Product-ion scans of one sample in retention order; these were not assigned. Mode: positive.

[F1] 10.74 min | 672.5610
- [108.0168, 22]
- [334.3004, 7]
- [352.3111, 100]
- [353.3159, 21]
- [398.3021, 5]
- [416.3121, 40]
- [417.3188, 10]
- [422.2985, 4]
- [607.4680, 7]
- [669.5784, 3]

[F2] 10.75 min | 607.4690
- [237.0940, 1]
- [323.1856, 4]
- [325.1994, 1]
- [353.2052, 1]
- [355.2153, 3]
- [604.5238, 3]
- [605.4024, 1]
- [605.4682, 2]
- [605.5257, 2]
- [607.4693, 100]

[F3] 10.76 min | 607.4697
- [323.1893, 8]
- [324.1949, 3]
- [325.2052, 4]
- [348.2802, 9]
- [355.2141, 5]
- [604.5287, 20]
- [605.4284, 5]
- [605.4595, 5]
- [605.5325, 14]
- [607.4703, 100]

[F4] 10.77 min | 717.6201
- [108.0169, 24]
- [349.1884, 7]
- [352.3121, 100]
- [353.3134, 16]
- [398.3019, 8]
- [416.3129, 81]
- [417.3159, 22]
- [418.3125, 9]
- [428.3684, 5]
- [715.5710, 7]

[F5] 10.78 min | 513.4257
- [123.0124, 3]
- [181.0589, 2]
- [193.0630, 3]
- [256.2480, 9]
- [283.2516, 10]
- [291.1031, 2]
- [311.2822, 2]
- [356.3788, 2]
- [511.2504, 2]
- [513.4260, 100]

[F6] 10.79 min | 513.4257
- [181.0627, 9]
- [197.0595, 6]
- [256.2474, 29]
- [257.2481, 6]
- [283.2487, 19]
- [284.2466, 6]
- [510.2671, 4]
- [511.2866, 6]
- [511.4474, 4]
- [513.4249, 100]

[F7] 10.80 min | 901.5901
- [563.2640, 15]
- [591.2596, 100]
- [592.2636, 44]
- [622.2787, 12]
- [623.2865, 31]
- [624.2885, 14]
- [625.2714, 11]
- [869.5650, 18]
- [870.5686, 12]
- [901.5897, 38]

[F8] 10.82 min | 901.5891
- [531.2369, 11]
- [563.2640, 12]
- [591.2599, 100]
- [592.2626, 40]
- [622.2789, 11]
- [623.2856, 30]
- [624.2891, 13]
- [869.5631, 15]
- [870.5673, 11]
- [901.5880, 29]

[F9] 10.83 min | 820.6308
- [496.3305, 1]
- [635.5349, 1]
- [753.5507, 1]
- [759.5378, 1]
- [760.5425, 1]
- [817.6051, 1]
- [817.7225, 1]
- [818.6085, 2]
- [818.6746, 1]
- [820.6317, 100]

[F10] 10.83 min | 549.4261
- [95.0165, 7]
- [107.0539, 4]
- [121.0718, 3]
- [147.0909, 3]
- [149.0705, 5]
- [278.2747, 2]
- [285.2057, 3]
- [307.1906, 23]
- [308.1948, 7]
- [549.4261, 100]

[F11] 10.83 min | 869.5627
- [104.0752, 2]
- [132.0735, 2]
- [533.2502, 2]
- [591.2607, 54]
- [592.2621, 24]
- [593.2714, 10]
- [594.2722, 3]
- [866.6887, 1]
- [867.6988, 2]
- [869.5635, 100]

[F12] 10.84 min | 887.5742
- [531.2380, 11]
- [549.2481, 8]
- [559.2330, 9]
- [591.2601, 100]
- [592.2631, 40]
- [608.2642, 14]
- [609.2708, 45]
- [610.2746, 18]
- [869.5649, 10]
- [887.5741, 23]

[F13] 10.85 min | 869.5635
- [104.0746, 3]
- [158.9419, 2]
- [533.2563, 6]
- [534.2542, 3]
- [591.2596, 68]
- [592.2634, 31]
- [593.2751, 20]
- [594.2765, 9]
- [867.6997, 2]
- [869.5624, 100]

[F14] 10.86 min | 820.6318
- [146.9574, 2]
- [224.1814, 2]
- [383.3620, 2]
- [613.5508, 2]
- [759.5380, 4]
- [760.5530, 3]
- [817.6124, 3]
- [818.6166, 4]
- [818.7064, 3]
- [820.6329, 100]

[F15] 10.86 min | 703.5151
- [147.0887, 2]
- [175.1257, 2]
- [462.2796, 2]
- [479.2579, 5]
- [591.3870, 13]
- [592.3903, 7]
- [593.3927, 2]
- [700.5685, 3]
- [701.5411, 6]
- [703.5150, 100]

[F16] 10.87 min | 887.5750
- [531.2379, 11]
- [549.2476, 8]
- [559.2325, 9]
- [591.2599, 100]
- [592.2637, 43]
- [608.2635, 13]
- [609.2704, 48]
- [610.2736, 19]
- [869.5630, 10]
- [887.5721, 23]

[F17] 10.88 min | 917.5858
- [551.2643, 100]
- [552.2685, 62]
- [553.2722, 14]
- [579.2635, 6]
- [607.2532, 9]
- [638.2802, 7]
- [639.2805, 45]
- [640.2846, 24]
- [830.5721, 12]
- [917.5847, 73]

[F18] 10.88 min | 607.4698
- [239.0768, 3]
- [323.1859, 12]
- [324.1917, 3]
- [337.1495, 2]
- [348.2816, 2]
- [604.5136, 3]
- [605.3936, 3]
- [605.4600, 5]
- [605.5062, 4]
- [607.4694, 100]

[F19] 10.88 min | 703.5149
- [311.2586, 3]
- [409.3763, 3]
- [479.2569, 5]
- [591.3864, 16]
- [592.3919, 5]
- [700.5372, 5]
- [701.4482, 3]
- [701.5420, 9]
- [701.5738, 7]
- [703.5150, 100]

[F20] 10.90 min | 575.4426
- [95.0149, 4]
- [119.0553, 2]
- [145.0768, 2]
- [196.0759, 2]
- [291.2172, 2]
- [307.1913, 20]
- [308.1979, 4]
- [573.4318, 2]
- [573.4795, 2]
- [575.4412, 100]

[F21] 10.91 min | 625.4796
- [309.2075, 100]
- [310.2097, 24]
- [369.2318, 10]
- [393.9585, 7]
- [540.0043, 13]
- [565.4571, 13]
- [566.4585, 8]
- [622.0294, 89]
- [623.0342, 29]
- [623.4670, 10]

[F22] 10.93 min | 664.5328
- [344.2834, 15]
- [345.2828, 3]
- [408.2845, 43]
- [409.2859, 10]
- [422.2968, 3]
- [600.5307, 30]
- [601.5374, 12]
- [661.5357, 4]
- [662.5377, 4]
- [664.5316, 100]

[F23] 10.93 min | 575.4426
- [123.0128, 9]
- [149.0714, 7]
- [196.0747, 11]
- [572.4647, 8]
- [572.5054, 7]
- [573.3364, 9]
- [573.4263, 7]
- [573.4783, 13]
- [573.5247, 7]
- [575.4425, 100]

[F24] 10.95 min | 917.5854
- [552.2717, 12]
- [565.2430, 12]
- [579.2597, 36]
- [580.2650, 16]
- [607.2560, 26]
- [639.2827, 68]
- [640.2863, 27]
- [885.5594, 46]
- [886.5604, 29]
- [917.5852, 100]

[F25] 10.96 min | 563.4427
- [95.0175, 2]
- [121.0731, 3]
- [267.1932, 2]
- [307.1910, 17]
- [308.1958, 4]
- [309.2104, 2]
- [560.5240, 3]
- [561.3229, 2]
- [561.3940, 5]
- [563.4427, 100]

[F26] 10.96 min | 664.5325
- [279.1135, 7]
- [358.2962, 8]
- [408.2839, 25]
- [409.2824, 7]
- [422.2981, 21]
- [600.5326, 33]
- [601.5369, 16]
- [661.4792, 7]
- [661.5368, 6]
- [664.5309, 100]

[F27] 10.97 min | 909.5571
- [537.2231, 21]
- [555.2335, 17]
- [581.2159, 16]
- [587.2651, 14]
- [613.2429, 18]
- [629.2345, 15]
- [631.2546, 100]
- [632.2588, 44]
- [633.2604, 12]
- [909.5558, 89]

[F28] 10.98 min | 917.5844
- [552.2736, 15]
- [565.2432, 15]
- [579.2597, 46]
- [580.2634, 23]
- [607.2542, 34]
- [639.2818, 77]
- [640.2852, 34]
- [885.5572, 48]
- [886.5617, 31]
- [917.5840, 100]

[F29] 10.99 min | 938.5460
- [555.1866, 13]
- [601.2294, 100]
- [602.2313, 48]
- [603.2313, 26]
- [629.2249, 20]
- [660.2424, 15]
- [661.2490, 12]
- [879.5338, 12]
- [880.5347, 9]
- [938.5452, 8]

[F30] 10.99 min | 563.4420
- [95.0155, 10]
- [147.0910, 4]
- [159.0933, 3]
- [161.1101, 4]
- [307.1913, 41]
- [308.1953, 10]
- [560.5098, 5]
- [561.3473, 4]
- [561.3847, 5]
- [563.4402, 100]

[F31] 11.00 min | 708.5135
- [439.1984, 10]
- [495.2631, 77]
- [496.2676, 29]
- [551.3262, 95]
- [552.3297, 35]
- [607.3910, 100]
- [608.3922, 41]
- [609.3953, 9]
- [663.4537, 84]
- [664.4567, 40]

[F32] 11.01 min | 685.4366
- [685.4368, 100]

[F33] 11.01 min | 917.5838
- [552.2737, 11]
- [565.2437, 16]
- [579.2596, 50]
- [580.2621, 22]
- [607.2531, 25]
- [639.2823, 86]
- [640.2840, 33]
- [885.5573, 36]
- [886.5598, 21]
- [917.5835, 100]

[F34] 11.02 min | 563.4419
- [105.0381, 5]
- [119.0555, 6]
- [121.0730, 5]
- [133.0738, 5]
- [161.1095, 7]
- [307.1913, 34]
- [308.1941, 10]
- [560.5241, 6]
- [561.3618, 5]
- [563.4417, 100]

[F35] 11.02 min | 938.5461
- [273.0815, 13]
- [601.2282, 100]
- [602.2316, 59]
- [603.2318, 27]
- [604.2338, 11]
- [628.2195, 10]
- [629.2271, 37]
- [630.2266, 15]
- [660.2421, 22]
- [661.2383, 26]

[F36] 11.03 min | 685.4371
- [685.4369, 100]

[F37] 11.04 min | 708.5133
- [439.1978, 15]
- [495.2622, 85]
- [496.2665, 23]
- [551.3270, 100]
- [552.3292, 38]
- [607.3899, 92]
- [608.3937, 41]
- [609.3973, 9]
- [663.4541, 70]
- [664.4569, 35]

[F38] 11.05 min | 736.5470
- [74.0594, 21]
- [237.0918, 4]
- [416.3085, 11]
- [417.3075, 6]
- [480.3075, 33]
- [481.3081, 7]
- [672.5551, 22]
- [673.5641, 11]
- [733.6034, 4]
- [736.5562, 100]

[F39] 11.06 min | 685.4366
- [431.2461, 1]
- [685.4359, 100]

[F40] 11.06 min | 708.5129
- [439.1969, 13]
- [495.2617, 89]
- [496.2653, 26]
- [551.3265, 100]
- [552.3289, 42]
- [607.3893, 93]
- [608.3934, 40]
- [609.3987, 9]
- [663.4539, 70]
- [664.4570, 37]

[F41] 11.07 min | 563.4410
- [95.0163, 6]
- [135.0884, 2]
- [149.0697, 4]
- [161.0715, 2]
- [173.1089, 1]
- [285.2052, 1]
- [307.1907, 25]
- [308.1946, 5]
- [560.5177, 6]
- [563.4412, 100]

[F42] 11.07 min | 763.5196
- [101.0392, 100]
- [102.0971, 11]
- [184.0527, 5]
- [196.0760, 6]
- [377.2227, 5]
- [378.2306, 6]
- [707.4873, 9]
- [760.6326, 29]
- [761.5432, 7]
- [761.6426, 15]

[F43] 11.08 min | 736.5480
- [74.0596, 13]
- [416.3069, 16]
- [418.3252, 8]
- [454.2905, 14]
- [480.3066, 33]
- [481.3138, 6]
- [672.5546, 27]
- [673.5607, 20]
- [733.5546, 8]
- [736.5556, 100]

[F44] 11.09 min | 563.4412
- [95.0162, 7]
- [121.0719, 2]
- [149.0698, 5]
- [161.0712, 2]
- [285.2072, 1]
- [307.1908, 27]
- [308.1942, 6]
- [560.5195, 7]
- [561.5227, 2]
- [563.4410, 100]

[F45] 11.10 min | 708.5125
- [439.1957, 17]
- [495.2615, 86]
- [496.2645, 26]
- [551.3260, 100]
- [552.3323, 43]
- [607.3901, 98]
- [608.3915, 36]
- [639.4963, 17]
- [663.4549, 80]
- [664.4570, 42]

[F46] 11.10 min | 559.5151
- [95.0163, 8]
- [107.0547, 2]
- [121.0715, 2]
- [145.0747, 2]
- [149.0704, 6]
- [161.0726, 3]
- [285.2084, 3]
- [307.1903, 35]
- [308.1939, 3]
- [559.5146, 100]

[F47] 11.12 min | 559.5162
- [95.0163, 7]
- [119.0562, 2]
- [131.0572, 2]
- [145.0758, 2]
- [149.0706, 5]
- [161.0724, 2]
- [285.2081, 2]
- [307.1911, 28]
- [308.1957, 2]
- [559.5156, 100]

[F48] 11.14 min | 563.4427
- [95.0167, 7]
- [121.0719, 2]
- [135.0893, 2]
- [147.0909, 2]
- [149.0704, 4]
- [307.1912, 20]
- [308.1953, 4]
- [560.5197, 28]
- [561.5229, 6]
- [563.4425, 100]

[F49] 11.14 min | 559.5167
- [95.0162, 3]
- [145.0763, 1]
- [149.0704, 1]
- [163.0878, 1]
- [307.1910, 8]
- [559.5158, 100]

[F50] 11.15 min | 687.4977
- [431.2497, 100]
- [432.2537, 35]
- [433.2555, 5]
- [685.4378, 66]

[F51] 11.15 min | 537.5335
- [237.0936, 2]
- [281.2821, 16]
- [282.2662, 100]
- [283.2709, 20]
- [299.2932, 16]
- [300.2955, 4]
- [537.5317, 4]

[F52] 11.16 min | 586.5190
- [123.0138, 23]
- [281.2791, 18]
- [282.2686, 100]
- [283.2686, 87]
- [284.2747, 23]
- [299.2929, 41]
- [300.2994, 43]
- [329.2381, 15]
- [331.2527, 34]
- [566.5467, 19]

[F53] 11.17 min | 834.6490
- [831.6231, 1]
- [831.6614, 1]
- [832.7144, 1]
- [834.6476, 100]

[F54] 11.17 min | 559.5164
- [95.0158, 1]
- [147.0923, 1]
- [307.1919, 4]
- [557.4393, 1]
- [559.5156, 100]

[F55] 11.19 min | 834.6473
- [831.6171, 1]
- [834.6472, 100]

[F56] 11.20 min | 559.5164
- [123.0122, 1]
- [123.0530, 1]
- [163.1239, 1]
- [177.0662, 1]
- [181.0700, 1]
- [187.1276, 1]
- [307.1904, 3]
- [557.2918, 1]
- [557.4508, 1]
- [559.5162, 100]

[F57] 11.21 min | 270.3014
- [184.1830, 4]
- [186.2006, 31]
- [187.2045, 7]
- [226.2352, 10]
- [227.2354, 7]
- [254.2304, 5]
- [270.3006, 100]

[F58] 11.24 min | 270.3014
- [97.0692, 3]
- [102.0959, 3]
- [107.0560, 3]
- [158.1652, 3]
- [184.1840, 4]
- [186.2004, 30]
- [226.2353, 8]
- [227.2384, 5]
- [230.1215, 3]
- [270.3008, 100]

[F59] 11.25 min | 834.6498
- [210.1676, 3]
- [226.9333, 1]
- [267.1099, 1]
- [765.6102, 1]
- [766.5676, 2]
- [831.6252, 3]
- [831.6689, 3]
- [832.5836, 1]
- [832.6399, 3]
- [834.6482, 100]

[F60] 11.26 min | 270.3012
- [83.0502, 4]
- [85.0653, 2]
- [91.0203, 2]
- [93.0354, 2]
- [145.0727, 2]
- [184.1848, 6]
- [186.2003, 26]
- [226.2344, 15]
- [227.2384, 4]
- [270.3017, 100]

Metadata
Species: Sarcophyton glaucum
Instrument: maXis
Method: C18 reverse phase, ESI positive, maXis
Latitude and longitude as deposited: 7.54 N, 134.47 E
Material: soft coral crude extract
Setting: West Channel
Strain: S. glaucum clade F
Extract: dichloromethane-methanol (1:1)
Study: Sarcophyton coral samples from Palau
Keywords: Sarcophyton, cembrane, cembranoid, terpene, diterpene, Palau
